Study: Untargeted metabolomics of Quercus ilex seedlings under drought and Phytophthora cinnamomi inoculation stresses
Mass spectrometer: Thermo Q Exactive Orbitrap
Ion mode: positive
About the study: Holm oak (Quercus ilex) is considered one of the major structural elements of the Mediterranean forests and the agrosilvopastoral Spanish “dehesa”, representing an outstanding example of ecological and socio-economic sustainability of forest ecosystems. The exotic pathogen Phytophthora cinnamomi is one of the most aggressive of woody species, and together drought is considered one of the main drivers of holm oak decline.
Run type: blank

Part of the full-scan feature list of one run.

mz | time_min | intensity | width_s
183.9756 | 13.20 | 8.3e6 | 8
151.9494 | 13.20 | 4.9e6 | 9
173.9816 | 13.20 | 2.7e6 | 7
226.9465 | 13.20 | 2.6e6 | 7
87.0803 | 13.21 | 1.0e8 | 3
101.0959 | 13.21 | 4.8e7 | 12
140.9523 | 13.21 | 3.4e7 | 9
142.9493 | 13.21 | 1.9e7 | 8
143.9503 | 13.21 | 2.9e6 | 8
136.9308 | 13.21 | 2.7e6 | 13
266.9338 | 13.21 | 3.7e6 | 19
125.9861 | 13.22 | 2.8e7 | 3
175.9762 | 13.22 | 7.5e6 | 8
163.9873 | 13.22 | 7.0e6 | 17
185.9744 | 13.22 | 5.2e6 | 8
200.9833 | 13.22 | 4.7e7 | 15
75.0439 | 13.22 | 1.5e7 | 171
233.0094 | 13.22 | 6.1e6 | 16
186.9676 | 13.22 | 3.7e6 | 25
123.0126 | 13.23 | 2.8e6 | 4
240.9258 | 13.23 | 2.0e6 | 13
90.9765 | 13.23 | 6.2e6 | 1
238.9290 | 13.23 | 3.0e6 | 14
131.9612 | 13.23 | 3.0e6 | 16
145.9541 | 13.23 | 2.1e6 | 3
130.9874 | 13.24 | 7.3e6 | 8
214.9625 | 13.24 | 4.1e6 | 22
216.9993 | 13.24 | 3.9e7 | 4
249.0254 | 13.24 | 2.0e7 | 4
121.9870 | 13.24 | 4.6e6 | 4
225.9994 | 13.24 | 3.8e6 | 4
235.0096 | 13.24 | 3.5e6 | 4
90.9864 | 13.24 | 2.4e6 | 4
162.9496 | 13.24 | 2.2e6 | 6
87.0803 | 13.25 | 6.2e7 | 3
84.9595 | 13.25 | 5.0e7 | 2
73.0646 | 13.25 | 1.3e7 | 8
214.9893 | 13.26 | 4.5e6 | 3
127.0153 | 13.27 | 1.9e7 | 2
148.9974 | 13.27 | 2.9e6 | 2
